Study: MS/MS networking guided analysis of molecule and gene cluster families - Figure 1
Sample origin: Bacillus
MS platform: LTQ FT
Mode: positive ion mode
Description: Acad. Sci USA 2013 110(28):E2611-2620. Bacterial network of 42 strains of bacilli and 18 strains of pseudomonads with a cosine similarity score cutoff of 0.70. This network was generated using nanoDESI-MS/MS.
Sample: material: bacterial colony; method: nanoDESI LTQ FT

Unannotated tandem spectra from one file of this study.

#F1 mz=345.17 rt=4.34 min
[197.0934; 6.5 / 213.1198; 13.1 / 217.1505; 6.0 / 228.2077; 9.5 / 231.1710; 7.8 / 245.0678; 21.5 / 255.2723; 16.9 / 264.1217; 13.1 / 284.2001; 13.8 / 285.1709; 10.8 / 301.3255; 11.1 / 309.3747; 7.9 / 310.3344; 8.6 / 326.1744; 49.4 / 327.2093; 100.0 / 328.2686; 25.0 / 335.0686; 10.5 / 335.9874; 13.9]

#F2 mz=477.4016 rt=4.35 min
[226.2070; 6.0 / 314.2444; 5.0 / 316.2414; 9.0 / 330.1730; 6.0 / 333.2722; 8.0 / 345.1890; 6.1 / 347.1647; 10.2 / 348.2273; 4.8 / 361.2500; 6.1 / 363.1822; 9.1 / 387.2912; 100.0 / 405.2328; 12.5 / 432.4088; 10.1 / 441.3150; 8.6 / 458.2246; 51.5 / 459.2508; 40.8 / 460.3552; 6.0 / 467.5504; 7.7]

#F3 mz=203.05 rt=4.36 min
[70.0863; 6.6 / 106.0945; 4.5 / 112.1151; 19.1 / 114.9822; 7.1 / 116.1556; 25.0 / 142.1121; 100.0 / 157.1215; 24.0 / 158.1617; 35.5 / 169.9978; 5.0 / 172.2138; 4.9 / 184.1698; 13.4 / 185.0684; 33.3 / 186.0836; 13.0 / 193.8026; 6.7]

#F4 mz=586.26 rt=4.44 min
[250.1908; 7.6 / 301.1569; 4.5 / 407.3642; 7.3 / 424.2758; 100.0 / 466.2274; 11.0 / 470.2711; 5.2 / 471.3116; 4.0 / 472.2935; 5.2 / 502.3846; 4.5 / 527.2996; 5.0 / 549.4240; 5.2 / 550.2683; 7.4 / 567.4442; 23.2 / 568.3529; 28.6 / 569.2655; 7.1]

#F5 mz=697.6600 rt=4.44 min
[429.1995; 18.7 / 527.2697; 97.5 / 528.1798; 15.0 / 554.3636; 15.1 / 567.2883; 20.0 / 568.3151; 18.5 / 581.3876; 27.3 / 582.2496; 13.2 / 583.2928; 13.2 / 596.3742; 51.4 / 598.2839; 15.9 / 636.4111; 15.1 / 652.4031; 15.7 / 661.2486; 14.0 / 666.4004; 15.5 / 678.2939; 100.0 / 679.3301; 64.1 / 680.3999; 38.2]

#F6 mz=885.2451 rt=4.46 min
[543.2896; 39.6 / 544.2036; 49.8 / 631.4904; 40.2 / 643.5092; 13.7 / 645.3818; 87.9 / 657.3148; 16.8 / 659.4767; 31.0 / 756.5952; 20.0 / 758.2937; 16.2 / 771.4966; 18.6 / 772.4545; 23.3 / 825.5178; 13.5 / 841.4211; 20.8 / 842.3386; 18.4 / 867.3807; 58.9 / 868.4493; 100.0 / 869.4376; 80.4 / 870.3292; 36.3]

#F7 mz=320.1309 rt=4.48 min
[186.1945; 7.6 / 188.1945; 7.6 / 204.1475; 88.1 / 205.1965; 9.8 / 206.2339; 6.7 / 229.1284; 30.6 / 258.3224; 5.3 / 260.1604; 20.6 / 261.2652; 65.3 / 273.2230; 9.2 / 274.2755; 12.0 / 275.3269; 8.3 / 276.3290; 6.5 / 284.3116; 5.6 / 301.2057; 100.0 / 302.1368; 58.3 / 303.2730; 66.9 / 310.9839; 8.9]

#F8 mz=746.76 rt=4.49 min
[554.9792; 18.4 / 599.3882; 11.3 / 616.3367; 16.6 / 617.3073; 11.8 / 618.5001; 11.5 / 625.4270; 12.1 / 630.3137; 15.2 / 631.3867; 21.6 / 632.4385; 12.7 / 689.2551; 17.7 / 701.5398; 22.4 / 702.5011; 20.6 / 703.4591; 12.2 / 710.3391; 15.9 / 727.4122; 62.6 / 728.3203; 100.0 / 729.3684; 60.1 / 730.3425; 12.3]

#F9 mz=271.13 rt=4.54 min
[136.1504; 7.6 / 165.0595; 6.6 / 182.2129; 100.0 / 200.1510; 63.2 / 207.0757; 4.4 / 210.1819; 4.1 / 211.1552; 23.1 / 225.2614; 8.6 / 253.1925; 31.2 / 254.1415; 7.6]

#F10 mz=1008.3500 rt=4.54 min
[325.0004; 99.1 / 486.4767; 26.0 / 487.1147; 26.4 / 503.2143; 13.8 / 648.7551; 26.1 / 665.1919; 24.4 / 671.6064; 32.7 / 685.5753; 15.3 / 846.2316; 15.8 / 877.6112; 22.2 / 878.6188; 13.5 / 893.5929; 13.6 / 895.4941; 20.0 / 972.4408; 13.4 / 988.4043; 35.2 / 989.4042; 65.8 / 990.4907; 100.0 / 991.5110; 49.2]

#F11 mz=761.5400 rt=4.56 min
[256.0387; 12.5 / 419.1147; 19.5 / 527.1963; 23.9 / 599.2383; 17.6 / 613.3054; 12.9 / 614.4066; 18.8 / 629.2449; 12.7 / 631.3381; 14.3 / 632.3849; 14.8 / 645.4454; 19.7 / 646.4183; 16.8 / 716.3043; 19.6 / 717.3458; 23.0 / 725.3972; 13.5 / 742.3625; 69.2 / 743.3835; 100.0 / 744.4010; 48.4 / 751.7976; 12.7]

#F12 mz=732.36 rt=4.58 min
[389.2505; 100.0 / 390.2047; 43.4 / 407.2394; 8.1 / 527.2449; 7.9 / 569.4511; 8.9 / 584.3037; 8.1 / 586.2792; 8.1 / 601.3247; 9.7 / 602.3960; 10.0 / 613.4633; 8.4 / 617.2964; 9.8 / 618.4333; 12.5 / 687.4838; 10.8 / 688.5208; 7.8 / 696.2910; 10.5 / 713.2977; 40.9 / 714.2982; 63.9 / 715.4431; 43.2]

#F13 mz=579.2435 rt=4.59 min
[416.3809; 13.7 / 417.3821; 10.6 / 425.2703; 16.5 / 431.3183; 12.6 / 447.3447; 10.3 / 448.3074; 18.1 / 449.3141; 18.6 / 450.3176; 10.2 / 463.3085; 18.4 / 464.2920; 11.0 / 465.2919; 18.3 / 534.3488; 18.1 / 535.4122; 11.2 / 542.4457; 11.9 / 543.4153; 13.5 / 560.2791; 100.0 / 561.3307; 53.7 / 562.3522; 14.8]

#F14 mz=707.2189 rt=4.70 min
[365.2034; 59.9 / 366.2175; 65.1 / 367.2688; 13.9 / 446.2440; 13.0 / 463.3603; 14.5 / 527.3701; 15.4 / 579.3793; 12.4 / 580.3073; 13.6 / 592.5366; 11.6 / 593.4291; 17.8 / 594.3967; 25.0 / 595.4932; 21.1 / 664.3248; 20.0 / 689.6102; 43.1 / 690.5347; 100.0 / 691.3808; 67.1 / 692.3276; 28.5 / 699.1790; 13.2]

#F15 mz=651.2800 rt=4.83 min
[298.2366; 8.9 / 440.3202; 15.1 / 488.4110; 21.0 / 503.2805; 16.5 / 504.3438; 10.2 / 521.3611; 12.9 / 522.3260; 13.5 / 530.4550; 11.1 / 535.2150; 21.4 / 536.3126; 9.2 / 537.3410; 19.0 / 551.3971; 8.8 / 588.3386; 12.8 / 606.3320; 14.1 / 632.3571; 100.0 / 633.3706; 44.7 / 634.3307; 28.7 / 641.2047; 13.9]

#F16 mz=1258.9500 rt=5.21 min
[753.7007; 27.2 / 756.6978; 27.3 / 912.8485; 30.6 / 1020.4078; 27.6 / 1082.2308; 25.9 / 1098.3406; 26.7 / 1112.6184; 34.9 / 1126.4930; 36.5 / 1144.7672; 32.4 / 1172.6888; 32.6 / 1190.8101; 28.4 / 1195.7854; 53.2 / 1213.5115; 27.9 / 1214.4401; 52.7 / 1237.2770; 25.6 / 1239.4703; 95.3 / 1240.3341; 99.6 / 1241.3049; 100.0]

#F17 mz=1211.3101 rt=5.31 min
[526.9156; 14.9 / 705.2419; 42.1 / 706.2999; 25.1 / 747.1128; 22.0 / 872.3783; 17.3 / 876.8439; 15.9 / 982.5984; 18.1 / 983.6099; 17.7 / 1058.4790; 25.0 / 1062.8781; 22.0 / 1064.6539; 21.9 / 1089.5840; 15.5 / 1166.7057; 27.9 / 1187.9915; 17.9 / 1191.3363; 21.1 / 1192.4303; 51.2 / 1193.4215; 100.0 / 1194.4609; 22.3]

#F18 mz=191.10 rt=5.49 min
[111.9795; 5.7 / 113.1017; 9.8 / 130.1220; 13.9 / 131.1709; 5.2 / 144.0526; 7.9 / 147.1919; 4.3 / 155.1660; 6.5 / 172.0989; 28.1 / 173.1072; 100.0 / 174.1188; 8.0]

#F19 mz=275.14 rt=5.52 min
[118.1593; 24.9 / 129.1570; 16.7 / 147.0648; 34.5 / 156.1833; 28.9 / 157.1858; 34.6 / 158.1619; 40.0 / 175.1192; 50.1 / 186.0556; 8.4 / 187.1089; 7.1 / 214.2112; 8.5 / 215.2417; 12.5 / 228.1255; 6.9 / 229.0835; 8.0 / 239.2453; 9.5 / 256.2102; 100.0 / 257.1873; 59.5 / 258.1670; 20.8 / 259.1818; 21.6]

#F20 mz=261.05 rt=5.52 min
[84.0971; 16.5 / 142.9901; 4.4 / 147.0671; 33.5 / 148.0652; 42.0 / 172.1642; 10.4 / 201.2528; 4.7 / 214.1972; 4.5 / 215.2425; 6.8 / 217.0837; 6.0 / 224.2641; 5.4 / 225.2247; 5.8 / 226.1840; 6.1 / 242.1998; 73.6 / 243.1593; 100.0 / 244.1206; 55.2 / 251.0617; 7.2 / 251.9899; 6.1]

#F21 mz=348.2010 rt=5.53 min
[118.0853; 14.6 / 185.1925; 91.1 / 189.0847; 10.5 / 203.0341; 14.6 / 213.2617; 82.6 / 215.2410; 12.2 / 231.2417; 100.0 / 232.2891; 20.3 / 233.2654; 9.1 / 248.1829; 26.9 / 257.2413; 20.2 / 274.1829; 10.7 / 292.2291; 54.2 / 316.8895; 14.0 / 319.1176; 9.2 / 329.1884; 68.1 / 330.3209; 91.1 / 331.2043; 12.5]

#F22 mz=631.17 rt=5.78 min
[368.3413; 10.5 / 468.3312; 13.1 / 483.2630; 11.8 / 484.2311; 9.1 / 498.5275; 8.8 / 500.3552; 9.2 / 501.3795; 12.6 / 502.3299; 10.9 / 510.2625; 9.7 / 515.3249; 20.2 / 517.3569; 14.8 / 568.4429; 11.9 / 586.2267; 18.7 / 594.3369; 11.5 / 595.4236; 11.2 / 612.3909; 100.0 / 613.3632; 79.2 / 614.3733; 12.4]

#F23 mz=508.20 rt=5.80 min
[303.1776; 10.3 / 310.3036; 14.3 / 311.1945; 12.2 / 345.2689; 7.8 / 347.1028; 100.0 / 378.2305; 7.9 / 379.2135; 10.0 / 387.2455; 11.3 / 388.2762; 8.2 / 393.4113; 11.1 / 407.1187; 10.9 / 471.2988; 11.4 / 472.3433; 9.1 / 489.2662; 37.3 / 490.3131; 38.3 / 491.2980; 18.3 / 498.2120; 11.9 / 499.0724; 12.1]

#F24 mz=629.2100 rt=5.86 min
[366.2231; 15.0 / 467.2892; 17.0 / 481.3459; 19.4 / 499.2485; 29.2 / 500.4185; 24.8 / 509.2831; 19.4 / 513.2815; 32.9 / 514.4113; 28.1 / 515.3520; 13.5 / 569.2305; 20.0 / 585.2963; 18.7 / 592.3778; 15.6 / 593.3545; 18.1 / 610.3323; 97.5 / 611.2734; 100.0 / 612.2854; 80.2 / 619.5650; 14.4 / 620.3770; 14.1]

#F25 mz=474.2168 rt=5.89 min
[244.2074; 13.3 / 245.1368; 16.7 / 246.2473; 13.4 / 327.2383; 10.7 / 342.2574; 9.7 / 343.2283; 11.9 / 357.3492; 8.8 / 359.2613; 13.6 / 360.3230; 15.4 / 361.3307; 10.9 / 429.3593; 12.0 / 430.3844; 10.5 / 438.2939; 17.9 / 439.3801; 10.5 / 455.3252; 68.8 / 456.2509; 100.0 / 457.3468; 21.3 / 464.4785; 9.4]

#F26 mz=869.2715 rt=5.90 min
[527.2874; 32.1 / 528.2291; 50.0 / 529.2245; 15.7 / 627.3049; 14.8 / 696.5138; 13.8 / 723.5287; 14.6 / 741.4138; 15.7 / 754.5164; 27.9 / 755.5006; 24.3 / 756.4386; 23.2 / 757.2865; 17.0 / 770.6027; 13.5 / 826.4368; 15.8 / 851.8153; 32.6 / 852.5511; 100.0 / 853.5189; 45.2 / 854.2701; 15.5 / 861.4225; 14.4]

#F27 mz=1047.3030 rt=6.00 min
[543.2043; 44.4 / 544.1826; 30.7 / 709.5614; 40.0 / 710.4728; 42.6 / 711.5211; 73.9 / 724.4092; 41.0 / 725.4011; 49.1 / 803.4572; 68.1 / 804.4281; 100.0 / 817.5282; 55.5 / 818.5496; 89.6 / 933.5846; 27.7 / 934.5637; 31.0 / 935.5295; 27.4 / 949.6083; 46.0 / 1020.6835; 27.3 / 1030.5922; 76.9 / 1031.5565; 56.3]

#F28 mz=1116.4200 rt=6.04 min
[773.4585; 11.0 / 825.7568; 12.3 / 833.4087; 11.3 / 834.4248; 13.8 / 955.3546; 13.0 / 984.6104; 11.6 / 1001.4684; 11.5 / 1051.1864; 17.9 / 1053.4180; 12.8 / 1055.4100; 34.7 / 1056.5051; 13.0 / 1071.2764; 11.5 / 1072.6238; 14.6 / 1081.3014; 15.4 / 1096.5809; 18.5 / 1097.5610; 70.0 / 1098.5775; 100.0 / 1099.4901; 41.5]

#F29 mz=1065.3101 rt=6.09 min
[711.4526; 28.7 / 712.5397; 33.8 / 725.6193; 51.2 / 726.4666; 52.2 / 727.4361; 32.5 / 818.5341; 32.3 / 819.4640; 74.9 / 820.4850; 69.5 / 834.4910; 32.7 / 950.5452; 33.6 / 951.6000; 33.0 / 991.5480; 25.2 / 1035.6418; 24.2 / 1036.7040; 23.7 / 1045.8519; 57.4 / 1046.6577; 100.0 / 1047.5477; 71.9 / 1048.6844; 80.8]

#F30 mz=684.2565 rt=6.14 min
[343.2439; 9.5 / 407.2909; 17.6 / 424.2875; 100.0 / 527.3289; 9.0 / 555.3871; 9.9 / 568.3037; 8.9 / 569.3223; 8.6 / 571.3268; 8.7 / 632.3879; 12.0 / 641.3920; 12.4 / 642.5410; 10.1 / 650.3274; 14.4 / 666.5470; 18.8 / 667.3745; 47.4 / 668.3474; 56.1 / 669.3364; 23.3 / 670.4057; 9.1 / 676.6020; 10.1]

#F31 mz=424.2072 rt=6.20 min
[232.1531; 23.3 / 250.2083; 91.6 / 371.2003; 9.8 / 390.3465; 6.1 / 406.2534; 33.4 / 407.1971; 100.0 / 408.1743; 8.9]

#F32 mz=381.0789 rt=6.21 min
[180.1348; 16.3 / 193.8736; 18.3 / 201.1105; 27.3 / 202.2076; 52.8 / 210.1361; 16.2 / 245.2490; 19.8 / 249.1181; 26.3 / 250.1193; 18.7 / 268.2511; 18.0 / 296.2425; 26.4 / 301.1506; 21.5 / 309.2279; 31.4 / 344.4027; 41.6 / 345.3254; 35.5 / 363.3613; 100.0 / 364.3907; 65.8 / 371.3246; 59.6 / 372.3000; 32.4]

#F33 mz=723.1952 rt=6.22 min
[381.1684; 100.0 / 679.3654; 4.2 / 704.3779; 12.7 / 705.3268; 20.8 / 706.2714; 10.0 / 707.3473; 10.2]

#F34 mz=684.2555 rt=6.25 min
[342.2514; 16.0 / 455.1671; 18.7 / 456.4010; 29.6 / 504.1712; 65.4 / 505.3159; 24.3 / 537.3124; 22.0 / 564.7927; 15.6 / 566.8530; 19.6 / 568.1268; 29.8 / 569.2573; 21.9 / 577.1416; 17.2 / 584.3508; 15.6 / 639.5527; 18.9 / 648.3705; 28.1 / 657.2838; 17.4 / 665.2306; 67.9 / 666.2681; 100.0 / 667.2957; 69.6]

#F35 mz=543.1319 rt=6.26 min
[321.1228; 12.2 / 363.1296; 21.1 / 371.3146; 11.9 / 381.2925; 14.5 / 395.4854; 13.7 / 409.1896; 29.4 / 411.3263; 11.6 / 428.1942; 20.5 / 429.3647; 11.4 / 430.2612; 18.5 / 444.1358; 59.2 / 445.3692; 11.8 / 478.0131; 11.9 / 483.4765; 16.5 / 499.2063; 12.1 / 524.2786; 66.2 / 525.2631; 100.0 / 526.3997; 35.0]

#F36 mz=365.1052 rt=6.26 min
[185.1005; 5.3 / 203.1695; 100.0 / 204.1832; 5.7 / 257.2145; 6.1 / 305.1752; 68.9 / 306.2660; 8.1 / 347.1652; 78.0 / 348.2538; 10.1]

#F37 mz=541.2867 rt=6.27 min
[361.1953; 17.8 / 378.3241; 15.9 / 394.2829; 19.0 / 409.2615; 41.3 / 410.4841; 16.0 / 411.3831; 17.6 / 421.3699; 17.7 / 425.3254; 20.5 / 426.3198; 25.8 / 427.3609; 22.9 / 428.2131; 19.9 / 444.3350; 33.7 / 496.3215; 25.7 / 522.3207; 96.8 / 523.2916; 100.0 / 524.3196; 54.8 / 525.3891; 19.9 / 531.7192; 20.4]

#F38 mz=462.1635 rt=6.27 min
[372.3101; 11.2 / 426.0877; 4.2 / 443.2524; 12.8 / 444.3685; 26.9 / 445.2725; 100.0 / 446.3160; 15.1]

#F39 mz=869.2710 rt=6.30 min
[526.2128; 31.9 / 527.3235; 20.3 / 639.3425; 16.8 / 688.2583; 16.8 / 705.3666; 34.7 / 706.3051; 40.6 / 707.3322; 23.6 / 739.4935; 21.0 / 740.3120; 18.0 / 754.4758; 39.2 / 807.3749; 47.0 / 808.2545; 61.9 / 809.3087; 24.7 / 825.3737; 21.9 / 849.3951; 65.1 / 850.3761; 100.0 / 851.3704; 85.0 / 852.3717; 31.0]

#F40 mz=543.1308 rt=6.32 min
[365.1429; 100.0 / 383.2834; 5.9 / 397.2737; 4.2 / 398.2971; 4.1 / 414.4251; 4.5 / 416.3490; 4.1 / 428.5059; 4.4 / 430.3478; 4.2 / 484.3420; 4.4 / 509.4202; 4.8 / 526.3920; 16.4 / 527.3499; 21.7 / 528.2836; 33.9 / 529.3026; 5.4 / 535.1426; 7.5 / 536.0925; 6.7]

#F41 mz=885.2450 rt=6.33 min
[543.1667; 33.3 / 673.3293; 15.0 / 691.3480; 16.8 / 737.1481; 20.6 / 755.4052; 26.4 / 756.4056; 17.5 / 768.5090; 15.7 / 769.4716; 16.0 / 770.3885; 23.3 / 771.3638; 15.6 / 839.5028; 16.7 / 840.4474; 22.9 / 841.4650; 26.1 / 865.4626; 65.5 / 866.3724; 100.0 / 867.3694; 96.4 / 868.4240; 44.8 / 874.6819; 19.6]

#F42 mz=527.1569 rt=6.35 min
[185.1443; 4.8 / 305.1505; 6.6 / 347.2415; 92.4 / 348.2568; 12.5 / 365.1697; 100.0 / 366.2725; 12.8 / 407.1997; 4.6 / 467.1977; 58.8 / 468.2307; 8.4 / 509.1996; 24.7 / 510.2543; 6.1]

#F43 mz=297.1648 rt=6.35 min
[136.1247; 13.7 / 162.1876; 13.5 / 164.1843; 15.1 / 195.1454; 14.7 / 208.1262; 75.5 / 226.1669; 100.0 / 235.1766; 9.4 / 236.0847; 11.0 / 237.0606; 40.7 / 238.2224; 8.3 / 250.1855; 9.9 / 251.0788; 15.3 / 252.2235; 13.5 / 253.2227; 12.8 / 260.1699; 17.7 / 278.2065; 65.3 / 279.2171; 70.4 / 280.2744; 24.0]

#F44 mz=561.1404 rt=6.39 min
[398.3705; 24.7 / 413.2040; 15.8 / 431.3417; 15.2 / 432.3606; 20.5 / 441.3682; 14.9 / 445.3225; 16.6 / 447.1702; 20.3 / 455.3627; 15.0 / 486.0602; 13.0 / 498.3816; 20.2 / 499.8217; 17.0 / 516.2490; 11.3 / 517.3076; 13.5 / 524.2594; 11.6 / 542.3433; 100.0 / 543.3163; 49.7 / 544.2921; 31.9 / 551.4474; 21.1]

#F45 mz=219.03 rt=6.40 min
[86.0851; 8.6 / 129.1364; 13.7 / 130.1604; 4.4 / 148.1837; 39.5 / 155.0398; 5.6 / 175.1434; 39.5 / 182.1852; 6.5 / 184.1523; 8.8 / 200.1228; 100.0 / 201.1266; 98.9]

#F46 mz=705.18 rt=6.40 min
[362.3560; 40.1 / 363.2364; 25.3 / 502.2343; 14.2 / 525.2613; 21.6 / 543.3419; 41.9 / 558.4589; 20.7 / 576.4988; 15.4 / 588.4980; 14.3 / 590.4146; 18.3 / 645.2553; 19.7 / 646.2971; 15.1 / 661.4431; 19.7 / 662.5269; 14.0 / 685.3550; 39.9 / 686.3359; 68.9 / 687.3210; 100.0 / 688.3695; 59.3 / 694.7976; 19.6]

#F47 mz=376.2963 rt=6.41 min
[129.1649; 22.1 / 226.2650; 13.3 / 228.2316; 12.0 / 229.2491; 14.1 / 243.2442; 16.2 / 244.2908; 13.0 / 246.2648; 13.2 / 258.2056; 18.6 / 261.2468; 10.7 / 262.2194; 11.0 / 263.2301; 14.0 / 315.3140; 10.4 / 329.3630; 11.9 / 340.3940; 15.6 / 345.1623; 14.8 / 357.2354; 100.0 / 358.2098; 70.4 / 359.2924; 51.2]

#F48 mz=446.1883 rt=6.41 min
[328.2443; 5.7 / 330.2030; 15.7 / 411.2942; 4.3 / 428.5074; 15.4 / 429.2812; 100.0 / 430.2364; 18.2]

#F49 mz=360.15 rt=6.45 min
[179.1252; 17.4 / 227.1638; 10.6 / 228.1436; 20.3 / 229.2055; 10.7 / 242.2192; 10.1 / 244.2380; 23.0 / 245.2221; 16.8 / 246.2544; 20.0 / 295.6807; 10.1 / 299.2830; 19.6 / 302.1918; 14.4 / 323.3115; 12.5 / 324.2019; 15.3 / 325.0826; 11.8 / 341.2777; 100.0 / 342.2508; 68.6 / 343.2941; 29.8 / 344.3692; 22.9]

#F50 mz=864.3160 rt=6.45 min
[359.1971; 23.0 / 633.4216; 13.0 / 689.2089; 16.4 / 717.5597; 15.4 / 734.3383; 15.8 / 735.4062; 15.2 / 736.4769; 12.7 / 747.5551; 10.7 / 748.4319; 17.2 / 749.3640; 14.4 / 802.4463; 10.0 / 819.3336; 12.3 / 820.3049; 14.4 / 827.2992; 13.4 / 828.3546; 10.4 / 845.4254; 100.0 / 846.4558; 63.0 / 847.3680; 41.8]

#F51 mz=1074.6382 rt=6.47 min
[479.3826; 15.4 / 610.3953; 10.8 / 708.5747; 5.3 / 723.4639; 59.9 / 724.6063; 6.8 / 758.5344; 12.8 / 829.7667; 12.4 / 830.5048; 100.0 / 831.4395; 15.7 / 848.4819; 5.5 / 960.9315; 7.6 / 961.6488; 27.9 / 962.6765; 6.4 / 976.6052; 5.0 / 1002.7518; 16.6 / 1003.7080; 5.1 / 1046.7024; 11.3 / 1056.5953; 11.4]

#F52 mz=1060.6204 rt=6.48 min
[463.3587; 21.0 / 479.2827; 21.3 / 707.5098; 30.2 / 708.5063; 50.3 / 709.4847; 32.5 / 723.4586; 63.5 / 814.6791; 30.7 / 815.6663; 83.7 / 816.5443; 100.0 / 817.5221; 28.5 / 830.5338; 34.5 / 946.6506; 37.6 / 947.6259; 42.6 / 961.5288; 19.8 / 987.7419; 22.3 / 988.6735; 22.4 / 1032.6307; 20.9 / 1042.6461; 19.9]

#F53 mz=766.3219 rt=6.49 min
[423.1791; 16.3 / 534.5175; 20.3 / 535.4764; 21.5 / 536.5090; 13.6 / 537.5480; 20.4 / 636.3871; 12.7 / 637.3108; 18.4 / 650.4491; 33.8 / 651.4829; 24.9 / 652.2512; 12.8 / 707.3117; 11.8 / 721.5864; 15.1 / 722.5021; 16.2 / 730.3870; 12.9 / 747.3270; 87.5 / 748.3578; 100.0 / 749.3374; 40.4 / 756.6449; 15.3]

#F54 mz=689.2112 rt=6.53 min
[347.1998; 28.6 / 365.2466; 22.0 / 467.2263; 7.2 / 509.2503; 100.0 / 510.3008; 17.1 / 527.1941; 79.3 / 528.2277; 15.6 / 569.2240; 7.3 / 629.2391; 59.8 / 630.2551; 14.4 / 670.6230; 8.1 / 671.3332; 19.7 / 672.3019; 6.4]

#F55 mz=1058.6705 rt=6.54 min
[391.3789; 16.8 / 463.3296; 39.6 / 481.4296; 10.8 / 594.3856; 27.4 / 707.5044; 91.5 / 708.5998; 27.7 / 742.5735; 23.3 / 743.6191; 9.8 / 814.4976; 100.0 / 815.6130; 39.9 / 945.6470; 44.1 / 946.6198; 24.3 / 986.6591; 18.9 / 987.7791; 11.5 / 1030.6820; 12.2 / 1031.7251; 9.4 / 1040.6486; 23.3 / 1041.6749; 10.1]

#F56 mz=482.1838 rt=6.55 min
[255.1862; 16.2 / 268.3060; 26.0 / 319.2315; 33.1 / 320.2378; 15.4 / 349.3583; 13.1 / 350.2561; 18.6 / 352.2513; 13.4 / 353.2300; 14.2 / 367.2867; 17.2 / 368.2879; 22.8 / 369.2278; 20.5 / 383.2577; 15.8 / 437.2968; 33.9 / 438.2714; 25.2 / 463.3124; 83.1 / 464.3205; 100.0 / 465.2864; 57.3 / 472.7468; 29.6]

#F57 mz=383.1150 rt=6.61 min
[202.1239; 32.6 / 203.1250; 100.0 / 250.2415; 4.8 / 364.1931; 6.9 / 365.2322; 8.0 / 366.2972; 29.1 / 367.2600; 4.5]

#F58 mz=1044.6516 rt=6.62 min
[391.4418; 19.6 / 463.3360; 48.0 / 481.3356; 13.0 / 594.4012; 36.5 / 693.4683; 29.4 / 707.4666; 91.2 / 708.4563; 17.2 / 728.6230; 27.4 / 800.5533; 100.0 / 801.5262; 24.7 / 814.5217; 26.5 / 931.6061; 51.3 / 932.5909; 11.7 / 945.5944; 16.7 / 946.6127; 11.8 / 972.6825; 26.0 / 1016.6193; 17.3 / 1026.7164; 21.2]

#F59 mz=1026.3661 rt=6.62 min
[669.7101; 12.6 / 685.2905; 17.4 / 686.4380; 21.2 / 687.6316; 15.6 / 689.1282; 22.4 / 895.6478; 11.5 / 897.4429; 13.0 / 905.5201; 11.6 / 910.5072; 12.4 / 911.4200; 16.6 / 981.4354; 22.9 / 985.2394; 12.1 / 989.0742; 20.9 / 995.6982; 11.9 / 1006.5012; 63.2 / 1007.4237; 100.0 / 1008.5175; 89.6 / 1009.4415; 33.2]

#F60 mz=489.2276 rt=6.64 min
[247.2585; 7.1 / 261.1891; 11.9 / 276.2842; 7.4 / 342.2229; 6.9 / 357.2333; 17.0 / 358.2414; 9.5 / 360.3041; 6.9 / 373.2547; 10.3 / 374.3342; 8.5 / 375.3010; 7.7 / 429.2170; 20.1 / 430.2744; 8.3 / 453.3757; 9.6 / 470.3045; 54.8 / 471.2790; 100.0 / 472.3030; 21.5 / 479.1404; 11.8 / 480.1353; 21.5]

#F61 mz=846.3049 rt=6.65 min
[325.1594; 48.2 / 504.3035; 23.1 / 615.4042; 23.8 / 631.3252; 26.6 / 718.3129; 36.9 / 728.8720; 24.4 / 729.8463; 25.5 / 731.4838; 23.7 / 755.0983; 24.0 / 801.3436; 39.6 / 802.4117; 36.8 / 803.2883; 23.3 / 804.7742; 22.6 / 811.4030; 25.2 / 827.3374; 84.3 / 828.2567; 100.0 / 829.3363; 70.6 / 830.4563; 40.4]

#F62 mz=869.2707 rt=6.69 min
[362.2845; 13.2 / 525.1631; 16.4 / 638.4845; 11.2 / 687.1688; 28.1 / 695.7075; 12.5 / 705.2261; 73.7 / 706.3480; 19.1 / 751.5101; 11.8 / 752.3871; 13.6 / 807.2216; 100.0 / 808.3114; 38.9 / 822.4187; 14.2 / 823.3800; 16.2 / 831.2587; 12.1 / 847.3308; 14.6 / 848.2729; 55.5 / 849.2556; 82.1 / 850.3984; 43.1]

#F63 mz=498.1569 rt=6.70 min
[269.2249; 23.6 / 323.2257; 17.1 / 335.1655; 20.0 / 351.3669; 41.9 / 366.2051; 18.0 / 369.3051; 42.1 / 382.2322; 17.1 / 383.3308; 33.2 / 384.3127; 23.7 / 385.2842; 25.7 / 437.2804; 16.9 / 453.2119; 20.4 / 454.2848; 22.5 / 479.2517; 100.0 / 480.2719; 83.7 / 481.2480; 35.2 / 488.1745; 19.4 / 488.8188; 17.9]

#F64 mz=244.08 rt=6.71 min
[112.1254; 13.6 / 148.0766; 4.5 / 197.1360; 6.5 / 198.1067; 6.0 / 199.2346; 4.2 / 209.2075; 11.5 / 225.0666; 27.9 / 226.1801; 100.0 / 227.1601; 39.0 / 228.1272; 6.6]

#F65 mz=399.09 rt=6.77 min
[180.0603; 4.8 / 219.1206; 7.0 / 229.1726; 6.2 / 250.1154; 100.0 / 284.2071; 4.8 / 286.2191; 7.1 / 298.1219; 41.7 / 380.2254; 15.9 / 381.2042; 16.5 / 382.1721; 7.8 / 389.4686; 6.6]

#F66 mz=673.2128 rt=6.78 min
[509.2385; 13.2 / 510.2445; 36.0 / 511.3064; 14.8 / 541.3397; 12.1 / 543.3173; 12.1 / 544.2081; 16.6 / 552.2595; 11.8 / 553.3732; 11.1 / 557.3803; 18.3 / 558.4135; 13.1 / 559.4696; 13.6 / 610.4448; 16.0 / 628.3713; 19.2 / 636.1633; 9.3 / 637.4049; 10.9 / 654.2878; 100.0 / 655.3539; 58.7 / 656.4927; 19.0]

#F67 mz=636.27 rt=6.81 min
[293.1962; 15.1 / 473.3930; 17.0 / 506.3596; 23.1 / 507.3418; 10.3 / 515.3302; 16.5 / 516.4609; 9.8 / 520.2990; 16.1 / 521.2020; 13.5 / 522.2937; 29.4 / 523.3248; 9.8 / 591.3484; 24.4 / 592.3395; 13.5 / 599.2681; 27.1 / 617.3932; 100.0 / 618.3898; 56.6 / 619.3471; 23.3 / 626.1180; 18.8 / 626.8473; 11.6]

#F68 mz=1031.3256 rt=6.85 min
[463.3240; 64.6 / 527.3279; 63.5 / 594.4166; 49.0 / 693.5212; 94.9 / 694.5240; 38.8 / 707.4542; 66.6 / 708.5415; 25.5 / 786.4335; 84.4 / 787.4579; 34.3 / 800.4600; 100.0 / 801.5614; 54.0 / 917.5121; 36.2 / 931.5778; 40.5 / 932.5719; 39.2 / 958.6639; 29.1 / 959.7045; 27.1 / 1012.6215; 48.0 / 1013.6213; 40.7]

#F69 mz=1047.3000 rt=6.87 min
[463.3867; 33.1 / 707.4720; 38.0 / 708.5223; 73.3 / 709.4728; 76.3 / 710.4636; 27.8 / 723.4622; 35.2 / 801.5800; 100.0 / 802.5701; 89.3 / 803.5487; 38.5 / 815.5150; 33.4 / 816.5325; 75.9 / 817.5042; 34.4 / 932.5830; 45.3 / 933.5973; 42.9 / 947.6721; 32.7 / 974.6721; 35.1 / 1027.8143; 38.4 / 1028.6998; 35.1]

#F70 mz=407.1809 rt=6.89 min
[215.1487; 6.4 / 232.1837; 11.4 / 233.1616; 5.7 / 250.1859; 19.5 / 348.2113; 8.1 / 371.2542; 8.1 / 372.2065; 23.0 / 388.4238; 7.3 / 390.1992; 100.0 / 391.1879; 11.0]

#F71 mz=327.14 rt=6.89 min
[156.1264; 10.4 / 195.2374; 12.8 / 209.1490; 7.3 / 211.1948; 15.4 / 212.1135; 8.0 / 213.1522; 14.9 / 227.1781; 7.4 / 229.1836; 25.6 / 251.2268; 8.0 / 267.1851; 7.3 / 280.3091; 12.5 / 281.3448; 8.7 / 282.2163; 14.4 / 290.1776; 7.7 / 291.2305; 11.0 / 308.1753; 100.0 / 309.1943; 47.3 / 310.1499; 25.3]

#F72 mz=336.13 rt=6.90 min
[142.0049; 12.9 / 173.2227; 10.5 / 199.1953; 35.7 / 204.1803; 54.1 / 218.2583; 25.1 / 246.2305; 13.0 / 275.2205; 11.9 / 276.2192; 8.7 / 277.2503; 15.8 / 290.2874; 17.1 / 291.2930; 9.5 / 300.2286; 12.8 / 317.2233; 100.0 / 318.1169; 74.7 / 319.2348; 34.9 / 320.1661; 9.1 / 326.2662; 21.7 / 326.9192; 30.2]

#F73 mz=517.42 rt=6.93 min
[288.2824; 14.5 / 354.3244; 14.3 / 365.1521; 11.8 / 369.2791; 9.8 / 370.1829; 12.8 / 385.3544; 13.8 / 388.2900; 11.5 / 401.1982; 14.8 / 402.2979; 16.9 / 403.2783; 26.9 / 404.3669; 11.2 / 473.2248; 12.1 / 481.3369; 11.2 / 498.2946; 49.5 / 499.3083; 100.0 / 500.3643; 37.6 / 507.6129; 19.2 / 508.3827; 11.8]

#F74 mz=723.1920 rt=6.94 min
[381.1442; 35.5 / 382.1196; 37.8 / 383.2244; 9.6 / 462.2399; 11.1 / 578.3564; 8.4 / 595.3235; 8.1 / 596.3254; 15.0 / 605.3100; 8.1 / 609.4010; 9.3 / 610.3666; 10.3 / 611.4562; 9.7 / 663.4447; 8.1 / 680.4082; 12.3 / 681.3417; 8.7 / 706.2361; 50.9 / 707.3112; 100.0 / 708.3020; 43.8 / 715.2167; 8.6]
